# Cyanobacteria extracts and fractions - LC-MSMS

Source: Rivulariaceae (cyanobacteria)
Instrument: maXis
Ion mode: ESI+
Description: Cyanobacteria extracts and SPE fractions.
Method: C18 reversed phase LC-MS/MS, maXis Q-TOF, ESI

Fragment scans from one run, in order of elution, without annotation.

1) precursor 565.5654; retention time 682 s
m/e          int
-------------------------
90.9430      16
132.9606     4
148.9921     5
156.9651     5
158.9410     54
226.9332     100
227.9398     4
281.2806     12
282.2656     89
283.2701     19
299.2922     21
300.2911     6
309.3143     13
310.2979     91
311.3021     19
312.3068     5
327.3255     22
328.3325     4
562.3741     9
563.3713     4
565.5704     6

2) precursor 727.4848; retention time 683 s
m/e          int
-------------------------
200.9303     3
226.9351     8
588.5569     6
685.4368     19
686.4371     19
709.9926     3
725.4678     9
727.4843     100

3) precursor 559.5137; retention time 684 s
m/e          int
-------------------------
158.9412     21
216.9513     7
217.0634     5
226.9357     15
557.3885     6
557.5201     8
559.5145     100

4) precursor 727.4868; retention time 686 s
m/e          int
-------------------------
158.9390     2
189.0288     3
226.9317     3
286.9867     2
588.5604     7
685.4412     17
686.4402     10
687.4432     4
725.4731     8
725.6323     3
727.4875     100

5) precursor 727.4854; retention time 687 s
m/e          int
-------------------------
158.9384     2
191.0047     2
226.9330     2
588.5512     3
685.4395     20
686.4410     7
687.4350     3
725.4680     4
727.4860     100

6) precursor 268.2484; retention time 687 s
m/e          int
-------------------------
85.0665      15
102.0953     11
186.2015     52
226.2351     100
268.2500     14

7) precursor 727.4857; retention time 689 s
m/e          int
-------------------------
226.9315     1
660.9966     1
685.4355     12
686.4451     4
687.4503     1
725.4736     1
725.6859     1
727.4846     100

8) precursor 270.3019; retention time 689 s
m/e          int
-------------------------
102.0953     4
134.9756     4
184.1841     4
186.1993     20
204.0411     3
226.2329     13
227.2363     3
256.2505     4
270.3013     100

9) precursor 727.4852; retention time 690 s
m/e          int
-------------------------
90.9456      1
158.9404     1
226.9329     2
286.9846     1
328.0786     1
588.5504     1
685.4385     8
686.4487     2
687.4444     2
725.0845     1
725.4694     1
727.4848     100

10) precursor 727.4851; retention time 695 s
m/e          int
-------------------------
158.9381     1
226.9306     1
685.3685     1
685.4360     5
686.4390     2
725.4598     1
725.4835     1
725.5467     1
727.4848     100

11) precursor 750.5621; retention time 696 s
m/e          int
-------------------------
90.9427      3
226.9318     5
327.0709     10
453.2160     18
579.3615     40
580.3713     11
705.5035     100
706.5073     52
707.5063     17
708.5275     5
710.3806     4

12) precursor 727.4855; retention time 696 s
m/e          int
-------------------------
226.9328     1
685.4420     3
686.4371     2
707.5094     1
725.4605     1
727.4863     100

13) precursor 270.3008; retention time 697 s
m/e          int
-------------------------
102.0988     5
132.9599     4
170.1645     4
186.1997     27
204.0409     4
226.2357     23
270.3020     100

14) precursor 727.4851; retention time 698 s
m/e          int
-------------------------
588.5512     1
685.4359     3
686.4480     1
727.4855     100

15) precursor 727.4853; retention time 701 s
m/e          int
-------------------------
685.4377     3
686.4406     2
727.4857     100

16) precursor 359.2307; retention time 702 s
m/e          int
-------------------------
90.9427      8
158.9384     6
226.9333     6
359.2307     100

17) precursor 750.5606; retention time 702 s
m/e          int
-------------------------
158.9380     10
175.0152     6
226.9342     15
453.1986     5
454.2218     7
579.3588     36
580.3608     13
619.5284     9
705.5057     100
706.5052     54
707.5135     15

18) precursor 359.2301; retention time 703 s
m/e          int
-------------------------
90.9426      23
158.9395     6
357.1850     8
359.2296     100

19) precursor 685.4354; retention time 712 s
m/e          int
-------------------------
146.9845     4
158.9384     5
221.0670     6
226.9320     7
618.5808     6
619.5224     5
685.4385     100

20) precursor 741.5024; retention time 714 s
m/e          int
-------------------------
226.9309     4
273.1324     3
609.4319     3
738.5569     3
739.0505     5
739.5042     4
741.4988     100

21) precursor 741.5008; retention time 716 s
m/e          int
-------------------------
142.9155     3
226.9330     4
238.9374     2
249.0980     3
708.8903     2
738.4634     3
738.5052     5
739.5609     3
739.6563     3
741.5010     100

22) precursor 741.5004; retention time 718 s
m/e          int
-------------------------
141.0289     2
158.9392     2
200.9303     3
226.9355     6
738.5548     6
739.0450     4
739.4724     3
739.5708     3
741.5016     100

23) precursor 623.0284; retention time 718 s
m/e          int
-------------------------
90.9440      6
269.9207     8
289.9294     5
329.9415     6
331.9494     6
349.9540     5
351.9501     7
354.9310     8
393.9656     20
395.9597     7
413.9743     9
415.9615     7
455.9863     12
457.9700     7
475.9864     13
477.9810     14
478.9872     6
540.0038     71
558.0200     17
621.4504     7
621.5167     7
623.0323     100

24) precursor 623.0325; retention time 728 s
m/e          int
-------------------------
287.9321     5
289.9320     9
329.9513     4
331.9410     7
351.9515     6
352.9363     4
393.9626     18
413.9685     9
415.9670     14
416.9601     4
455.9808     12
475.9919     17
477.9866     25
478.9865     4
540.0056     73
541.0089     12
558.0163     19
559.0262     5
621.4487     5
623.0319     100

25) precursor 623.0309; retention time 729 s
m/e          int
-------------------------
269.9245     4
287.9347     4
289.9317     6
329.9470     4
331.9413     7
351.9512     6
353.9459     4
393.9625     18
413.9684     10
415.9640     8
455.9815     16
457.9815     5
475.9863     15
477.9862     25
478.9828     4
540.0037     77
541.0076     11
558.0164     24
621.4463     7
623.0316     100

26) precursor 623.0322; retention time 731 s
m/e          int
-------------------------
226.9333     5
289.9326     5
331.9402     11
333.9414     4
351.9527     8
352.9336     4
353.9464     4
391.9687     4
393.9636     18
413.9674     8
415.9666     13
455.9802     19
456.9850     4
457.9803     6
475.9905     19
477.9856     30
540.0046     92
541.0073     11
558.0152     30
621.4490     6
623.0321     100

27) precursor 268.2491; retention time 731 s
m/e          int
-------------------------
69.0340      10
83.0508      4
85.0702      3
95.0535      5
97.0695      3
100.0796     3
102.0960     4
114.0962     7
128.1135     5
137.1055     3
142.1286     4
184.1832     12
186.1992     50
207.1914     3
209.1895     3
215.1076     3
224.2145     5
225.2179     5
226.2348     100
227.0947     3
227.2397     12
268.2500     27

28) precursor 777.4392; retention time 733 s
m/e          int
-------------------------
90.9432      2
142.9128     31
158.9381     3
164.8971     100
166.8943     3
200.9328     7
226.9339     6
244.8612     4
262.8727     98
264.8688     10
336.9157     3
657.4987     3
777.4377     10

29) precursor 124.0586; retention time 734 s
m/e          int
-------------------------
83.0250      21
107.0306     11
108.0372     6
124.0589     100

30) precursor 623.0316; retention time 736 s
m/e          int
-------------------------
289.9308     4
331.9423     8
351.9484     6
393.9630     16
413.9708     11
415.9662     9
455.9810     15
457.9817     4
475.9893     17
477.9852     27
478.9828     4
540.0038     73
541.0076     9
558.0143     26
623.0314     100

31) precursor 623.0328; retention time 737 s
m/e          int
-------------------------
269.9213     4
289.9298     6
331.9438     9
351.9504     7
393.9627     15
413.9716     10
415.9664     9
455.9824     12
457.9823     4
475.9889     18
477.9854     28
478.9841     5
540.0042     81
541.0046     8
558.0151     26
623.0325     100

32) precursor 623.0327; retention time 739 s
m/e          int
-------------------------
287.9338     4
289.9293     4
291.9257     4
331.9435     8
351.9508     6
373.9572     5
393.9635     20
413.9697     11
415.9669     12
455.9814     15
457.9770     6
475.9895     17
477.9851     31
478.9833     4
540.0043     75
541.0057     8
558.0153     28
559.0200     4
623.0323     100

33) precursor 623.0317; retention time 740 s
m/e          int
-------------------------
269.9219     4
289.9305     4
291.9255     4
331.9428     11
333.9385     4
351.9514     6
353.9448     4
373.9566     4
393.9636     17
395.9590     4
413.9698     13
415.9655     10
455.9828     17
457.9801     5
475.9896     17
477.9849     31
478.9797     4
540.0041     77
541.0066     8
558.0149     27
623.0317     100

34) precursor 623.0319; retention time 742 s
m/e          int
-------------------------
289.9306     5
311.9353     4
331.9433     10
333.9384     4
351.9504     6
353.9436     4
373.9551     4
393.9625     19
395.9587     4
413.9700     14
415.9668     12
455.9833     18
457.9790     5
475.9896     19
477.9847     30
540.0043     84
541.0056     10
558.0148     26
559.0172     4
623.0316     100
